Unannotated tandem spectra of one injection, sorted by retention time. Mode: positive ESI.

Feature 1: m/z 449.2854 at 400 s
57.071 3 | 59.061 22 | 71.086 4 | 85.102 4 | 90.977 65 | 149.024 22 | 150.027 9 | 381.298 100 | 382.302 15 | 413.333 5

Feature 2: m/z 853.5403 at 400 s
131.002 9 | 149.013 11 | 184.074 21 | 228.969 29 | 246.980 36 | 323.227 11 | 341.236 36 | 342.242 4 | 359.247 10 | 495.232 100
496.235 15 | 853.536 6

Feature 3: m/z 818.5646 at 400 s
149.012 4 | 184.074 5 | 323.224 27 | 341.237 100 | 342.240 20 | 359.248 39 | 360.252 5 | 397.264 8 | 460.259 69 | 461.262 11

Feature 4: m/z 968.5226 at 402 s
86.097 25 | 91.932 6 | 125.000 16 | 184.074 100 | 185.077 5 | 259.171 4 | 968.522 11

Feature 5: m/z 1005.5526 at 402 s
86.097 11 | 125.000 4 | 184.074 43 | 259.170 6 | 260.173 4 | 645.303 4 | 646.305 4 | 969.572 100 | 970.575 46

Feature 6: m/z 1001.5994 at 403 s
184.074 5 | 259.170 12 | 643.294 100 | 644.297 23

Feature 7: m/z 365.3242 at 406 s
63.042 3 | 81.053 2 | 88.113 7 | 91.931 9 | 96.887 1 | 99.063 11 | 161.925 1 | 264.136 1 | 344.276 1 | 365.324 100

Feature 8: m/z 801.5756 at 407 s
91.930 7 | 184.074 4 | 323.226 28 | 324.231 4 | 341.237 100 | 342.241 9 | 359.248 36 | 360.253 4 | 397.264 7 | 415.274 7
443.269 43 | 444.274 7 | 663.523 4 | 681.537 4

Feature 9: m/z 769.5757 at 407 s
77.062 1 | 91.931 9 | 104.993 1 | 146.155 1 | 184.074 1 | 329.243 24 | 330.249 3 | 343.259 1 | 429.278 17 | 462.326 1
463.322 9 | 503.314 2 | 769.577 100

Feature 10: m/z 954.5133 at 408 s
86.097 20 | 125.000 15 | 184.074 100 | 185.078 6 | 954.510 15

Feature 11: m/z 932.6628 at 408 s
86.097 5 | 91.932 5 | 184.074 20 | 312.363 100 | 313.366 13

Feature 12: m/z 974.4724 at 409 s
86.097 22 | 125.000 12 | 184.074 100 | 185.077 5 | 683.481 4 | 974.483 19

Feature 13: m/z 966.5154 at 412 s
86.097 27 | 125.000 12 | 184.074 100 | 185.076 5 | 259.170 10 | 930.536 7 | 966.521 11

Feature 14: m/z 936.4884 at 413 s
86.097 24 | 125.000 13 | 184.074 100 | 185.077 6 | 936.493 20

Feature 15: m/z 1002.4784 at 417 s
86.097 27 | 91.929 5 | 125.001 15 | 184.074 100 | 185.076 8 | 198.089 4 | 1002.480 29

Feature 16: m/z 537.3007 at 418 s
59.061 100 | 88.113 4 | 91.928 7 | 91.934 4 | 501.323 23 | 502.328 4 | 537.300 63

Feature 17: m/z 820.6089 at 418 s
86.097 17 | 91.931 10 | 125.000 9 | 184.074 100 | 198.090 3 | 802.590 5

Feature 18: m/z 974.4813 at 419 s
86.097 17 | 91.932 6 | 125.000 14 | 184.074 100 | 185.077 5 | 974.489 15

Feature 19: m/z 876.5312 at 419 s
86.097 19 | 125.000 12 | 184.074 100 | 876.526 11

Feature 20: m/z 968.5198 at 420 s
86.097 25 | 91.931 10 | 125.000 13 | 184.074 100 | 185.077 5 | 968.516 11

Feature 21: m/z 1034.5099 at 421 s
86.097 23 | 125.000 11 | 184.074 100 | 185.077 7 | 1034.504 19

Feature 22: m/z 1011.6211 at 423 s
86.097 5 | 91.929 3 | 104.108 2 | 128.883 2 | 184.074 50 | 185.077 2 | 219.175 32 | 357.365 3 | 864.709 3 | 1011.620 100

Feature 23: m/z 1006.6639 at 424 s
83.050 19 | 86.097 32 | 91.928 7 | 91.934 7 | 107.050 44 | 125.000 22 | 149.060 19 | 163.112 44 | 184.074 100 | 185.078 8
205.123 16 | 219.175 46 | 321.134 34 | 377.197 19 | 415.176 26 | 469.186 13 | 471.237 8 | 487.199 8 | 525.251 5 | 527.305 5
581.311 6 | 599.323 13 | 635.245 6 | 653.255 19 | 709.321 23 | 765.391 29 | 766.379 6 | 821.448 14

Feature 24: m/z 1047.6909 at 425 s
86.097 28 | 91.932 30 | 125.000 10 | 184.074 100 | 503.880 4 | 534.019 3 | 633.515 3 | 974.577 4

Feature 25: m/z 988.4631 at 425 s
86.097 28 | 104.107 3 | 125.000 15 | 184.074 100 | 185.077 7 | 988.455 24

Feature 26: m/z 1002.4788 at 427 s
86.097 31 | 91.929 4 | 125.000 17 | 184.074 100 | 185.077 4 | 198.089 12 | 1002.475 33

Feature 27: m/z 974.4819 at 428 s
86.097 21 | 91.931 6 | 125.000 12 | 184.074 100 | 185.078 5 | 974.489 13

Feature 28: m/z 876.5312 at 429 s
86.097 16 | 91.932 4 | 125.000 8 | 184.074 100 | 185.077 3 | 876.524 14

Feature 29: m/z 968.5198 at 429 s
86.097 22 | 91.933 4 | 125.000 11 | 184.074 100 | 185.077 5 | 968.526 10

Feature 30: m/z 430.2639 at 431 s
59.061 14 | 85.066 5 | 90.977 3 | 91.930 4 | 358.309 100 | 359.312 18 | 394.286 11 | 430.264 26

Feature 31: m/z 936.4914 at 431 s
86.097 22 | 91.933 4 | 125.000 14 | 184.074 100 | 185.077 6 | 936.492 20

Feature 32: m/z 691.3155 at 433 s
59.061 6 | 88.055 4 | 91.928 15 | 91.934 18 | 108.870 4 | 181.878 4 | 301.141 6 | 304.786 5 | 386.970 5 | 413.267 22
625.161 5 | 691.314 100

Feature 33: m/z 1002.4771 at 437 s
86.097 29 | 91.931 10 | 125.000 16 | 139.016 3 | 184.074 100 | 185.077 3 | 198.090 7 | 1002.474 26

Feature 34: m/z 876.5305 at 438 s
86.097 19 | 125.000 10 | 184.074 100 | 876.533 14

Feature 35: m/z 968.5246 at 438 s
86.097 19 | 91.931 4 | 125.000 10 | 184.074 100 | 185.077 5 | 968.529 11

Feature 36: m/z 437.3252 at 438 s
71.087 3 | 73.029 3 | 89.060 4 | 91.931 13 | 102.128 100 | 409.273 3 | 437.325 89

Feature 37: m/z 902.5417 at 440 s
86.097 26 | 125.001 12 | 184.074 100 | 185.077 7 | 902.535 11

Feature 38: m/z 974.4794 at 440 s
86.097 25 | 125.000 12 | 184.074 100 | 185.077 7 | 974.488 13

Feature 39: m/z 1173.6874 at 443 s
86.004 1 | 86.097 2 | 91.929 6 | 91.935 3 | 184.074 11 | 219.175 8 | 323.666 1 | 330.383 1 | 384.268 2 | 743.454 1
863.880 2 | 1054.179 2 | 1145.690 6 | 1146.698 2 | 1173.688 100

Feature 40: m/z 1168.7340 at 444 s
91.929 4 | 163.039 7 | 184.074 4 | 188.083 8 | 203.107 20 | 219.102 7 | 219.175 7 | 259.170 100 | 260.174 11

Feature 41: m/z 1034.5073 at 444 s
86.097 24 | 91.933 3 | 125.000 18 | 184.074 100 | 185.077 4 | 1034.501 24

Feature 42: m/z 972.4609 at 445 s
86.097 24 | 91.931 4 | 125.000 13 | 184.074 100 | 185.077 5 | 972.472 11

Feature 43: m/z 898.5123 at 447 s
74.999 6 | 86.097 37 | 91.932 11 | 125.000 12 | 146.982 24 | 184.074 100 | 270.818 6 | 274.987 8 | 352.724 6 | 498.677 7
643.492 52 | 898.507 39

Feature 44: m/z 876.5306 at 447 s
86.097 18 | 125.000 10 | 184.074 100 | 876.530 13

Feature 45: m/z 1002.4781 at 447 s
86.097 32 | 91.929 3 | 125.000 15 | 184.074 100 | 198.090 10 | 1002.477 28

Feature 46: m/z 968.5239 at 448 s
86.097 25 | 91.934 4 | 125.000 13 | 184.074 100 | 185.077 6 | 968.524 13

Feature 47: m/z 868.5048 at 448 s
86.097 21 | 91.932 12 | 125.000 5 | 184.074 100 | 868.505 17

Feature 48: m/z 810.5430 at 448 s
57.071 4 | 60.082 3 | 86.097 20 | 91.933 13 | 125.000 11 | 184.074 100 | 185.076 3 | 341.306 23 | 342.308 5 | 756.566 3

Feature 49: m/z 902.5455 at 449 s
86.097 24 | 91.933 5 | 125.000 12 | 184.074 100 | 185.078 3 | 643.493 7

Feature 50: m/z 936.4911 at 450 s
86.097 24 | 125.000 13 | 184.074 100 | 185.077 7 | 878.529 8 | 936.492 12

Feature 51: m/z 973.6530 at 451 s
86.097 23 | 91.932 6 | 125.000 15 | 184.074 100 | 185.077 6

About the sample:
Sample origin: Homo sapiens
MS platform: Q-Exactive
Preparation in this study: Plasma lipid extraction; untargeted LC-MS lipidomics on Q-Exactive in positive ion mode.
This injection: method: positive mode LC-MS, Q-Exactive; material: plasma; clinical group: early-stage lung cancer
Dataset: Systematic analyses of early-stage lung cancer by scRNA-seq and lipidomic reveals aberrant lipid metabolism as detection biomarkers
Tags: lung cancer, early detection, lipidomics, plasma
